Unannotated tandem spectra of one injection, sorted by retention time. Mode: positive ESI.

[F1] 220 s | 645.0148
Strong [over 30%]: 465.3246; 643.3037; 645.0136
Medium [10 to 30%]: 145.0502; 226.1120; 291.1711; 301.1533; 303.1766; 508.4252; 563.1971; 622.0395; 626.3382

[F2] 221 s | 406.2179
Strong [over 30%]: 406.2165
Weak [up to 10%]: 89.0589; 109.0260; 133.0837; 134.0937; 137.0675; 166.0884; 177.1114; 206.1171; 240.1093; 261.1106; 263.1404; 279.1341; 280.1326; 303.1686; 324.0879; 350.1418; 352.2020; 359.1714; 381.1934; 381.6995; 387.2059; 403.2150; 403.7108; 404.2146

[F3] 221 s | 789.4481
Strong [over 30%]: 789.4465
Weak [up to 10%]: 133.0821; 159.0903; 175.0924; 197.1281; 217.1297; 233.0944; 303.1650; 305.1908; 319.7304; 430.2665; 458.2405; 503.1527; 579.2389; 617.3646; 657.3372; 674.3804

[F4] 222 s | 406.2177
Strong [over 30%]: 406.2161
Medium [10 to 30%]: 279.1340
Weak [up to 10%]: 120.0795; 133.0841; 145.0647; 165.0837; 166.0832; 180.0993; 206.1202; 232.0559; 238.0280; 286.1054; 357.1056; 403.7337; 404.1556

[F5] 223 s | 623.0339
Strong [over 30%]: 477.9890; 540.0055; 623.0306
Medium [10 to 30%]: 393.9684; 413.9793; 455.9837; 475.9922; 541.0094; 558.0167
Weak [up to 10%]: 125.9909; 269.9348; 289.9415; 331.9509; 333.9487; 351.9586; 353.9542; 415.9706; 457.9864; 478.9824; 559.0150

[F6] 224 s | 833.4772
Strong [over 30%]: 833.4742
Weak [up to 10%]: 180.1001; 230.1726; 303.1704; 502.6140; 536.1743; 594.0746; 622.0235; 688.5875; 792.2046; 830.3276

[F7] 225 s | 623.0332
Strong [over 30%]: 540.0054; 623.0315
Medium [10 to 30%]: 393.9695; 413.9761; 415.9704; 455.9861; 475.9959; 477.9881; 558.0149
Weak [up to 10%]: 331.9518; 351.9579; 457.9821; 478.9863; 541.0049

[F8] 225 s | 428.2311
Strong [over 30%]: 428.2292
Weak [up to 10%]: 86.0971; 110.0575; 123.0432; 166.0870; 177.1146; 258.1506; 259.0985; 276.0979; 287.0745; 289.0565; 301.1174; 303.1673; 304.0873; 304.1240; 328.2488; 343.1094; 346.1354; 346.2531; 389.1901; 390.1949; 401.0521; 407.1990; 408.1098; 411.1820; 425.2164; 425.7323; 426.1424

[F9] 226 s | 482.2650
Strong [over 30%]: 358.1886
Medium [10 to 30%]: 110.0705; 327.1561; 359.1897; 438.2979; 482.2622
Weak [up to 10%]: 86.0961; 95.0829; 120.0768; 124.0733; 156.0748; 166.0934; 180.0998; 192.1007; 202.1213; 207.1205; 259.0788; 309.1391; 311.1012; 312.1193; 326.1133; 329.1675; 359.1383; 360.1807; 386.0695; 423.1753; 466.2954; 480.2777

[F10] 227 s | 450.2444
Strong [over 30%]: 450.2426
Weak [up to 10%]: 89.0600; 114.0971; 131.0828; 133.0844; 177.1147; 222.9017; 239.0546; 245.0904; 283.1398; 290.1345; 302.1194; 324.1399; 397.4284; 405.1560; 447.2334; 447.7440; 448.1470; 448.2299

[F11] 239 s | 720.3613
Strong [over 30%]: 472.2079; 473.2127; 720.3611
Medium [10 to 30%]: 595.2796; 596.2858
Weak [up to 10%]: 126.0930; 144.0677; 180.1019; 303.1717; 315.0795; 376.0779; 390.1133; 398.2226; 401.1833; 409.2770; 474.2149; 475.2149; 477.6770; 565.1779; 594.2857; 597.2878; 601.1536; 655.2612; 718.3405

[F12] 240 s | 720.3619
Strong [over 30%]: 472.2072; 720.3601
Medium [10 to 30%]: 473.2115; 595.2728
Weak [up to 10%]: 155.0691; 180.1023; 186.0730; 189.0701; 215.1336; 230.1136; 272.1781; 303.1714; 325.1453; 328.1608; 471.0443; 474.2162; 478.1503; 515.2167; 536.2312; 548.2225; 585.1946; 595.2180; 596.2859; 597.2999

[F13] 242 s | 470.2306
Strong [over 30%]: 180.1011
Medium [10 to 30%]: 156.0740; 168.0634; 181.1021; 301.1531; 347.1597; 468.3097
Weak [up to 10%]: 108.0434; 110.0719; 114.0903; 122.0579; 124.0752; 140.0690; 171.1116; 185.0858; 222.0462; 232.0978; 233.1353; 268.1231; 281.0815; 302.1530; 303.1652; 329.1195; 344.1511; 344.1803; 346.1270; 414.1201; 422.2996

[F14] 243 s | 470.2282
Strong [over 30%]: 180.1004
Medium [10 to 30%]: 168.0642; 181.1048; 347.1580
Weak [up to 10%]: 86.0971; 110.0698; 122.0583; 124.0503; 124.0740; 166.0844; 301.1532; 302.1567; 303.1682; 316.1188; 328.1198; 345.1378; 346.1233; 348.1665; 422.3068; 468.3018

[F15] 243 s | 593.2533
Strong [over 30%]: 343.1642
Medium [10 to 30%]: 344.1673; 591.3173
Weak [up to 10%]: 166.0855; 345.1697; 466.2324; 467.2404; 468.1645; 469.1645

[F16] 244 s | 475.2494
Strong [over 30%]: 180.0997
Medium [10 to 30%]: 181.1043; 303.1650; 347.1562
Weak [up to 10%]: 123.0412; 124.0760; 125.0829; 133.0999; 166.0856; 168.0627; 182.1070; 187.1494; 204.1082; 301.1535; 304.1710; 384.2149

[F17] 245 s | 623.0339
Strong [over 30%]: 373.1756; 465.2255; 540.0055; 623.0317
Medium [10 to 30%]: 374.1794; 464.2163; 466.2302; 475.9915; 477.9881; 496.2430; 497.2489; 558.0155; 589.3007
Weak [up to 10%]: 331.9517; 343.1621; 357.1421; 393.9703; 413.9771; 415.9719; 421.2335; 455.9886; 467.2328; 478.9861; 541.0118; 590.3033

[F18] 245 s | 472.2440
Strong [over 30%]: 180.1009
Medium [10 to 30%]: 124.0734; 181.1047; 303.1701; 345.1458; 346.1272
Weak [up to 10%]: 80.0498; 85.0247; 123.0411; 138.0984; 147.0446; 165.0927; 166.0825; 168.0640; 179.1988; 241.0821; 247.1694; 282.1139; 293.1692; 302.1335; 315.1628; 322.0611; 343.1637; 347.1580; 348.1633; 469.0814

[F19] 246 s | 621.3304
Strong [over 30%]: 373.1750; 465.2246; 540.0055
Medium [10 to 30%]: 374.1776; 393.9714; 455.9870; 464.2194; 466.2291; 475.9918; 477.9879; 496.2433; 558.0162; 589.3026
Weak [up to 10%]: 299.1389; 331.9539; 343.1618; 348.2059; 357.1458; 358.1513; 406.2112; 413.9756; 415.9720; 421.2369; 467.2333; 478.9808; 497.2524; 541.0096; 590.3047

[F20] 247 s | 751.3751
Strong [over 30%]: 751.3718
Weak [up to 10%]: 203.1074; 304.1733; 413.1940; 459.2620; 467.2485; 489.2542; 513.2239; 601.7026; 606.2067; 619.2471; 629.2813; 671.1676; 673.4973; 686.2366; 713.2129; 749.3483

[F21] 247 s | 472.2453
Strong [over 30%]: 180.1000
Medium [10 to 30%]: 124.0752; 168.0638; 181.1054; 303.1695; 347.1594
Weak [up to 10%]: 84.0800; 95.0601; 120.0771; 138.0903; 144.0972; 156.0762; 165.0529; 166.0880; 168.0998; 179.0916; 227.1185; 291.0928; 303.7048; 317.0632; 327.1489; 329.1447; 345.1472; 346.1338; 348.1583; 395.1401; 399.1111; 457.2857

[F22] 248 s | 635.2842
Strong [over 30%]: 343.1643; 387.1287; 388.1343; 512.2133; 635.2831
Medium [10 to 30%]: 345.1472; 365.1420; 389.1439; 468.2178; 511.2162; 513.2156; 591.3110; 613.3022; 615.2743
Weak [up to 10%]: 344.1467; 344.1652; 399.1172; 409.1139; 466.2250; 467.2416; 469.2231; 506.1995; 510.1852; 514.2264; 592.3120; 614.3205; 629.2550; 633.2889

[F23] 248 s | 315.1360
Strong [over 30%]: 110.0586; 124.0742; 125.0814; 126.0902
Weak [up to 10%]: 96.0831; 123.1173; 127.0953; 163.0386; 196.0723; 200.0620; 206.0455; 208.0795; 214.9120; 233.0763; 241.1064; 245.0948; 247.1138; 251.7167; 254.0674; 255.0687; 262.1029; 281.1015; 299.0571; 313.0680

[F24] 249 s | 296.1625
Strong [over 30%]: 110.0586; 124.0742; 125.0818; 285.1588
Medium [10 to 30%]: 96.0787; 164.0697; 225.1365; 283.1448
Weak [up to 10%]: 79.0543; 81.0655; 106.0618; 111.0609; 120.0801; 126.0891; 136.0735; 149.0587; 180.0989; 211.1203; 212.1303; 226.1387; 239.1536; 261.1109; 265.1327; 270.1365; 271.1006; 271.1393; 282.1391; 286.1621

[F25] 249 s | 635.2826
Strong [over 30%]: 387.1278; 512.2133; 635.2809
Medium [10 to 30%]: 343.1593; 365.1479; 388.1318; 468.2190; 511.2054; 591.3120
Weak [up to 10%]: 166.0841; 180.1026; 303.1674; 330.1053; 344.1428; 344.1737; 345.1548; 389.1400; 467.2033; 505.1880; 512.1567; 513.2112; 589.2885; 592.2986; 613.3010; 615.2660; 630.2692; 633.2816; 633.3195

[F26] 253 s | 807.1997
Strong [over 30%]: 217.1161
Medium [10 to 30%]: 303.1667; 427.2574
Weak [up to 10%]: 180.1071; 199.1049; 218.1164; 243.1319; 620.2876; 655.2252; 803.3722; 805.2120; 805.3209

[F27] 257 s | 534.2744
Strong [over 30%]: 411.2191; 429.2308; 447.2409; 448.2449; 465.2483; 483.2611
Medium [10 to 30%]: 393.2068; 412.2247; 430.2310; 466.2571; 481.2498; 511.2626
Weak [up to 10%]: 145.1015; 166.0863; 263.1746; 335.2422; 413.2311; 449.2478; 460.2346; 463.2365; 482.2473; 484.2639; 485.2663; 493.2470; 494.2409; 501.2696; 512.2620; 532.3497

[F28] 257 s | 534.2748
Strong [over 30%]: 411.2208; 429.2333; 447.2429; 448.2466; 465.2522; 483.2631
Medium [10 to 30%]: 142.9362; 180.0998; 393.2097; 412.2224; 430.2346; 466.2525; 481.2436; 484.2625; 493.2510; 512.2608
Weak [up to 10%]: 143.1145; 147.0747; 147.1113; 166.0893; 175.1197; 188.0680; 303.1272; 395.1998; 420.0552; 427.2231; 485.2665; 531.2390

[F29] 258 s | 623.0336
Strong [over 30%]: 477.9879; 540.0058; 623.0323
Medium [10 to 30%]: 373.1755; 393.9686; 455.9859; 464.2170; 465.2221; 475.9939; 558.0153
Weak [up to 10%]: 289.9437; 331.9539; 351.9604; 374.1804; 413.9808; 415.9730; 466.2284; 478.9916; 541.0089; 589.3059

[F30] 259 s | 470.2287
Strong [over 30%]: 345.1432
Medium [10 to 30%]: 180.1010; 346.1464
Weak [up to 10%]: 124.0788; 138.0540; 145.1015; 209.1322; 253.1606; 317.1508; 344.1798; 347.1507; 431.2755

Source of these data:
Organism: Homo sapiens
MS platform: maXis
Preparation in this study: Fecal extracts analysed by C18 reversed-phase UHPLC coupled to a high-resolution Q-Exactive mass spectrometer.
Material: feces
Clinical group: ulcerative colitis
Data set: IBD Severity Part 2 Human Samples
Repository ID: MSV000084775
